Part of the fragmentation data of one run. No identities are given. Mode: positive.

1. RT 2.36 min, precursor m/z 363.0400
59.895: 4,
65.898: 4,
130.020: 4,
198.055: 9,
208.040: 31,
226.051: 11,
227.904: 5,
317.042: 8,
335.048: 36,
353.060: 100,
363.044: 50

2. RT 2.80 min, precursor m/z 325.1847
95.022: 5,
112.049: 3,
138.028: 23,
155.054: 10,
193.121: 3,
210.147: 43,
241.840: 3,
253.151: 3,
265.152: 19,
282.060: 2,
325.185: 100

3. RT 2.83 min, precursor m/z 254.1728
62.897: 3,
94.953: 3,
121.832: 3,
144.972: 3,
173.990: 3,
213.021: 4,
231.032: 15,
254.173: 100

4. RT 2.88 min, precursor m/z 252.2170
59.050: 100,
229.951: 19,
231.008: 15,
243.284: 18

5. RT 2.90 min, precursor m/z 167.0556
84.960: 69,
102.948: 2,
102.970: 23,
107.085: 2,
111.044: 3,
120.981: 14,
125.964: 2,
125.986: 2,
143.966: 4,
143.997: 4,
144.966: 2,
149.045: 23,
151.024: 5,
167.056: 100

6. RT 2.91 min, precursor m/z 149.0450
71.930: 4,
72.937: 1,
73.047: 11,
74.096: 1,
75.026: 8,
81.000: 2,
89.940: 6,
90.903: 14,
91.058: 47,
91.125: 1,
93.037: 25,
105.963: 2,
106.065: 1,
107.951: 12,
108.914: 1,
118.997: 1,
120.978: 1,
121.029: 6,
122.019: 3,
125.961: 16,
126.055: 1,
126.924: 1,
130.030: 1,
130.966: 10,
131.930: 6,
132.080: 1,
133.013: 5,
149.045: 100

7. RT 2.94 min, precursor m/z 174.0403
59.050: 18,
88.121: 4,
90.903: 43,
90.948: 5,
92.900: 33,
122.019: 7,
126.924: 4,
131.930: 18,
131.975: 6,
133.927: 17,
148.977: 9,
149.940: 100,
149.984: 7,
150.015: 18,
150.942: 19,
151.938: 100,
167.951: 20,
168.984: 27,
169.035: 33,
169.949: 9

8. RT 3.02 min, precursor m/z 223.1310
57.941: 4,
67.000: 5,
82.106: 4,
84.960: 13,
85.950: 5,
102.971: 5,
132.904: 22,
133.905: 9,
155.975: 7,
165.089: 8,
176.981: 9,
194.991: 7,
199.997: 8,
200.972: 9,
223.131: 100

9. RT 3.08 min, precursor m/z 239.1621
84.960: 29,
102.971: 10,
136.905: 34,
162.799: 6,
188.921: 12,
209.892: 6,
216.916: 39,
239.162: 100

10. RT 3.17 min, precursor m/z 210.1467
54.919: 3,
84.960: 7,
152.915: 4,
162.808: 4,
186.920: 19,
187.919: 7,
191.935: 4,
204.931: 6,
205.929: 15,
210.147: 100

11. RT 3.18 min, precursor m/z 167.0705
84.960: 100,
102.970: 30,
111.044: 5,
120.981: 22,
124.052: 4,
125.964: 3,
125.986: 3,
138.992: 4,
139.076: 27,
143.967: 3,
143.997: 8,
144.966: 3,
167.070: 5

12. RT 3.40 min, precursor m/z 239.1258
84.960: 22,
136.905: 6,
215.916: 4,
216.917: 8,
239.126: 100

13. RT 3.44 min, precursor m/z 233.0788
59.050: 17,
84.960: 22,
154.197: 4,
176.938: 5,
184.908: 4,
191.935: 9,
209.946: 6,
210.951: 7,
233.079: 100

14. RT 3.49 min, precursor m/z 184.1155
61.011: 14,
68.100: 3,
75.026: 4,
77.006: 7,
79.021: 41,
79.928: 3,
81.000: 4,
81.070: 70,
83.086: 4,
84.960: 41,
90.948: 7,
93.037: 33,
95.016: 100,
102.970: 8,
113.964: 6,
115.965: 5,
120.981: 4,
143.997: 5,
159.970: 4,
161.099: 74,
162.008: 20,
179.110: 6,
180.018: 5

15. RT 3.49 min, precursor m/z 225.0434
70.904: 5,
134.904: 10,
203.023: 10,
225.043: 100

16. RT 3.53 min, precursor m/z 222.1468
64.085: 5,
65.907: 7,
71.033: 6,
84.960: 14,
173.951: 6,
176.884: 7,
176.980: 8,
198.928: 10,
222.147: 100

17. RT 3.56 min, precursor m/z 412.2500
147.853: 7,
201.112: 100,
202.115: 10,
261.832: 7,
309.945: 7,
324.755: 7,
377.218: 12

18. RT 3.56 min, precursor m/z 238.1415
84.960: 18,
134.904: 5,
186.920: 4,
214.915: 11,
238.142: 100

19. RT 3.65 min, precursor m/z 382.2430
72.992: 2,
112.048: 41,
155.054: 45,
178.945: 3,
249.195: 5,
250.178: 100,
250.202: 4,
251.182: 5,
304.789: 3,
382.242: 7

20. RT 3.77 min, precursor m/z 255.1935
54.918: 6,
84.960: 27,
161.201: 6,
173.026: 6,
204.933: 12,
232.928: 32,
250.939: 30,
255.193: 100

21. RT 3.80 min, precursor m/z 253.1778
84.960: 9,
89.928: 5,
116.080: 5,
195.101: 7,
229.929: 5,
229.951: 10,
253.177: 100

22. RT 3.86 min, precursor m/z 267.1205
70.975: 5,
224.125: 6,
267.122: 100

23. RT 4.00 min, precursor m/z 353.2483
64.041: 6,
81.070: 9,
84.884: 5,
129.070: 6,
157.101: 7,
174.963: 7,
252.188: 11,
353.250: 100

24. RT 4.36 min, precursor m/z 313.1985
69.895: 2,
84.960: 4,
101.037: 2,
103.061: 2,
155.119: 2,
192.911: 9,
210.921: 2,
220.907: 2,
248.901: 17,
266.911: 12,
271.151: 3,
309.298: 2,
313.199: 100

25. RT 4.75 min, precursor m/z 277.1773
92.983: 6,
192.884: 7,
198.855: 8,
238.023: 7,
244.861: 11,
247.077: 9,
270.042: 7,
272.854: 26,
277.178: 100

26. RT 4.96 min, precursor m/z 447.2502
393.209: 7,
394.214: 1,
410.186: 2,
411.222: 24,
412.226: 3,
429.233: 15,
430.237: 3,
447.246: 100

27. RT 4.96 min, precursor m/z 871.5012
389.157: 5,
393.149: 2,
405.150: 4,
407.167: 23,
408.171: 3,
409.183: 100,
410.186: 11,
425.177: 6,
426.188: 3,
427.193: 70,
428.197: 9,
441.172: 5,
445.204: 36,
446.207: 4,
463.214: 30,
464.218: 3,
481.224: 5

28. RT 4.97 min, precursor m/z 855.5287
355.264: 2,
393.209: 3,
411.222: 11,
429.232: 13,
447.242: 65,
448.246: 6,
465.253: 100,
466.256: 9,
483.264: 7,
855.531: 2

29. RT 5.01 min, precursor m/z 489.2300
80.948: 100,
80.996: 5,
94.980: 5,
166.213: 6,
187.826: 6,
276.121: 7,
424.258: 7,
447.241: 45,
448.244: 11,
453.260: 14,
465.251: 81,
466.260: 42,
489.235: 11

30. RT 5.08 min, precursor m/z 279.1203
57.070: 7,
57.081: 6,
67.055: 12,
79.054: 8,
81.070: 11,
95.086: 16,
109.101: 6,
121.102: 7,
191.919: 6,
204.044: 13,
274.854: 12,
279.121: 100

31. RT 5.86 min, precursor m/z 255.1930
58.923: 3,
84.960: 8,
195.138: 9,
218.854: 4,
232.929: 19,
249.885: 4,
250.277: 4,
250.939: 19,
255.193: 100

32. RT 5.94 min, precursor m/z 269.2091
81.070: 8,
96.037: 8,
111.116: 6,
269.209: 100

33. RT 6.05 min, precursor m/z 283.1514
55.055: 3,
57.070: 3,
69.070: 3,
84.959: 3,
100.856: 3,
152.983: 3,
231.826: 4,
237.908: 4,
283.151: 100

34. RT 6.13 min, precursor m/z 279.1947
57.070: 5,
64.978: 5,
80.917: 6,
84.960: 9,
104.035: 5,
137.111: 7,
151.149: 7,
201.029: 6,
204.044: 9,
274.850: 7,
279.195: 100

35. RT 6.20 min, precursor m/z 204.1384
72.937: 9,
90.948: 4,
113.964: 100,
131.974: 71,
154.990: 12,
204.138: 53

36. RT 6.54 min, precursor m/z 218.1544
55.075: 1,
57.070: 2,
137.181: 1,
153.937: 6,
154.943: 1,
154.975: 7,
172.952: 13,
190.963: 6,
218.154: 100

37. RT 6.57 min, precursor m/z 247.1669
115.886: 2,
124.087: 100,
125.091: 4,
184.077: 2,
208.884: 17,
225.042: 22,
226.894: 40,
227.022: 3,
247.168: 3

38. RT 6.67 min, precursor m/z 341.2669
115.864: 6,
132.887: 7,
296.296: 29,
341.267: 100

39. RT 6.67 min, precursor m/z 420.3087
89.120: 2,
146.982: 13,
221.055: 3,
321.143: 14,
420.309: 100

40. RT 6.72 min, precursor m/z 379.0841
57.070: 3,
105.033: 2,
149.023: 14,
192.959: 2,
200.984: 2,
204.959: 2,
210.969: 5,
220.953: 3,
222.969: 14,
228.978: 3,
238.964: 8,
248.948: 11,
254.958: 5,
266.959: 100,
267.962: 5,
284.968: 8,
291.125: 2,
323.022: 6

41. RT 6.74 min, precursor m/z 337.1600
70.958: 3,
72.938: 4,
90.948: 5,
103.073: 2,
189.861: 3,
236.951: 2,
251.072: 3,
253.089: 6,
255.106: 3,
271.099: 30,
273.114: 24,
291.125: 100,
292.128: 5,
299.062: 15,
309.135: 16,
314.141: 15

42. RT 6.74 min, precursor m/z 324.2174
57.070: 2,
268.996: 3,
283.049: 9,
285.031: 12,
300.062: 13,
301.059: 100,
302.059: 14

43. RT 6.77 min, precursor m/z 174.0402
90.903: 20,
92.900: 12,
108.914: 3,
123.955: 3,
131.930: 8,
132.081: 3,
133.927: 11,
148.977: 3,
149.941: 46,
150.015: 3,
150.942: 8,
150.965: 9,
151.024: 17,
151.938: 48,
167.951: 6,
169.035: 100,
169.949: 7,
170.035: 5

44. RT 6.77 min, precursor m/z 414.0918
63.065: 1,
75.109: 1,
83.966: 1,
128.956: 1,
397.464: 1,
414.093: 100

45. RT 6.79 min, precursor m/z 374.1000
73.047: 20,
75.044: 2,
91.057: 100,
92.056: 10,
92.062: 3,
93.054: 26,
167.056: 2,
270.975: 12,
271.977: 2,
285.010: 8,
286.010: 9,
287.007: 37,
288.007: 12,
301.060: 3,
305.018: 7,
306.019: 2,
357.068: 30,
358.070: 14

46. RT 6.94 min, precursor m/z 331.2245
82.086: 4,
91.055: 16,
167.962: 4,
240.270: 6,
284.883: 7,
287.709: 6,
331.225: 100

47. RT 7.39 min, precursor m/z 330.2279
153.004: 8,
155.019: 23,
171.014: 100,
172.015: 3,
221.103: 2,
223.117: 8,
239.113: 35,
240.118: 2,
307.211: 16

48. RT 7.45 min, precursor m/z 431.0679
51.071: 4,
73.047: 9,
91.058: 100,
105.109: 5,
125.097: 5,
134.890: 5,
211.198: 6,
231.771: 6,
311.296: 7,
344.977: 57,
358.309: 5,
396.946: 5,
415.035: 20

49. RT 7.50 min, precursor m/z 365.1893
53.978: 3,
66.074: 3,
69.897: 3,
206.760: 4,
279.106: 6,
281.120: 23,
283.135: 6,
299.130: 28,
301.146: 79,
319.157: 100,
320.160: 6,
337.168: 7

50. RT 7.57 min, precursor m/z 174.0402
90.903: 21,
91.904: 3,
92.900: 14,
108.914: 3,
118.968: 4,
123.955: 3,
131.930: 11,
132.081: 3,
132.956: 2,
133.927: 11,
149.941: 49,
150.942: 13,
150.966: 8,
150.976: 2,
151.024: 16,
151.938: 55,
167.952: 8,
169.035: 100,
169.949: 8,
170.034: 7

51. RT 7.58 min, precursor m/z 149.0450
64.928: 19,
65.039: 11,
73.047: 6,
75.026: 9,
86.007: 5,
88.079: 3,
90.904: 12,
91.057: 36,
93.037: 28,
93.070: 4,
105.963: 16,
121.029: 45,
121.102: 3,
123.965: 33,
124.968: 29,
131.930: 3,
133.013: 4,
146.981: 3,
149.045: 100

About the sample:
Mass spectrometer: Q Exactive
Preparation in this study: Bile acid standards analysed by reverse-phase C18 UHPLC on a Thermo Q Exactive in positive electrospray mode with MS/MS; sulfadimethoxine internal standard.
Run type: standard
Method: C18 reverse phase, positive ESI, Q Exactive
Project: ONR Primary Bile acids
